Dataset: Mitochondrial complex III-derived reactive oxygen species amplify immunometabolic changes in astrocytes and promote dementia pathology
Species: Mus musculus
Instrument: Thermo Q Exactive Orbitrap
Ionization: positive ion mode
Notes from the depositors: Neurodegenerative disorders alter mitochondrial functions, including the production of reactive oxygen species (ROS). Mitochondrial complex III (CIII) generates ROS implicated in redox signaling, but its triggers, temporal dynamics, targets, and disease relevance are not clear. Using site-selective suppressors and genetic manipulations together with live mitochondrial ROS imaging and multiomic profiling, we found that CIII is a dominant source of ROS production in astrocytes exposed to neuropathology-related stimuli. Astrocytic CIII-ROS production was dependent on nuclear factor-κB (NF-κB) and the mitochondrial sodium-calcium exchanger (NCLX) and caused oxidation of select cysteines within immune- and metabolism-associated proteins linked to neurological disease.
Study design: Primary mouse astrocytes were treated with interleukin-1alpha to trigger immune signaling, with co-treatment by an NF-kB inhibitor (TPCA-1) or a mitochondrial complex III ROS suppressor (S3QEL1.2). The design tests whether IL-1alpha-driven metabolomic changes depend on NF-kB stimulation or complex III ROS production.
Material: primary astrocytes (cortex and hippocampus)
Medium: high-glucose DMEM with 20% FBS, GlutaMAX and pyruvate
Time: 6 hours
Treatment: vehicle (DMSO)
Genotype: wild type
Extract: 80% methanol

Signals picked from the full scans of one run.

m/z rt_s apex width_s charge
116.070 657 3.8e5 15 -
170.092 657 3.8e5 18 -
310.035 657 3.3e5 6 -
185.032 657 3.3e5 12 -
360.086 657 2.9e5 7 -
229.067 657 2.6e5 14 -
146.165 657 2.6e5 24 -
381.078 657 2.2e5 12 -
178.058 657 2.1e5 13 -
360.104 657 1.9e5 12 -
202.071 657 1.8e5 9 -
385.128 657 1.6e5 9 -
300.119 657 1.6e5 19 -
114.055 657 1.3e5 32 -
204.086 657 1.3e5 14 -
448.164 657 1.3e5 7 -
206.102 657 1.2e5 12 -
137.046 657 1.1e5 17 -
317.094 657 1.1e5 5 -
175.119 657 1.0e5 7 -
151.023 657 9.2e4 9 -
152.037 657 8.5e4 8 -
141.066 657 8.1e4 31 -
400.084 657 8.1e4 9 -
487.097 657 8.0e4 6 -
210.022 657 7.8e4 11 -
161.128 657 7.5e4 26 -
389.177 657 7.0e4 5 -
160.096 657 6.8e4 8 -
298.096 658 5.0e5 11 -
349.116 658 3.0e5 19 -
105.042 658 2.9e5 23 -
113.071 658 2.6e5 12 -
338.155 658 2.5e5 9 -
160.060 658 2.5e5 9 -
184.026 658 1.8e5 8 -
118.050 658 1.6e5 8 -
320.144 658 1.2e5 8 -
115.086 658 1.1e5 11 -
228.097 658 1.1e5 12 -
208.118 658 1.1e5 11 -
151.047 658 1.1e5 7 -
465.115 658 1.0e5 5 -
276.166 658 9.3e4 6 -
84.081 658 9.2e4 14 -
367.206 658 8.7e4 12 -
316.043 658 8.5e4 7 -
401.160 658 7.4e4 6 -
362.083 658 7.4e4 7 -
130.097 658 7.2e4 13 -
358.163 658 7.0e4 6 -
229.227 658 5.9e4 10 -
234.076 660 5.1e5 11 -
199.144 660 3.6e5 12 -
276.047 660 3.4e5 7 -
360.137 660 2.1e5 6 -
177.100 660 1.7e5 7 -
340.101 660 1.4e5 7 -
426.046 660 1.1e5 5 -
247.093 660 9.7e4 12 -
244.165 660 9.3e4 7 -
505.126 660 7.5e4 5 -
263.049 661 4.9e5 12 -
214.059 661 4.7e5 7 -
194.117 661 2.9e5 411 -
250.051 661 2.4e5 8 -
421.110 661 1.8e5 7 -
114.066 661 1.4e5 27 -
200.103 661 1.3e5 7 -
195.088 661 8.0e4 15 -
133.097 661 7.7e4 5 -
392.286 661 6.4e4 7 -
142.050 661 6.2e4 10 -
118.082 661 5.3e4 7 -
140.081 661 4.7e4 13 -
241.129 662 5.0e5 10 -
416.127 662 2.0e5 10 -
270.148 662 9.6e4 10 -
172.116 662 5.3e4 10 -
399.129 663 4.8e5 6 -
311.084 663 4.4e5 8 1
477.128 663 3.3e5 7 -
352.111 663 2.2e5 8 -
514.177 663 1.9e5 6 -
492.194 663 1.4e5 8 -
561.179 663 1.3e5 6 -
660.180 663 9.4e4 6 -
284.032 663 8.5e4 8 -
548.170 663 7.9e4 6 -
94.052 663 6.4e4 31 -
184.036 663 6.2e4 10 -
327.007 663 6.0e4 5 -
222.029 664 4.9e5 11 -
443.139 664 3.3e5 7 -
215.570 664 2.4e5 8 -
339.142 664 2.2e5 10 -
381.150 664 1.6e5 6 -
347.155 664 1.6e5 27 -
455.144 664 1.5e5 8 -
86.096 664 1.5e5 10 -
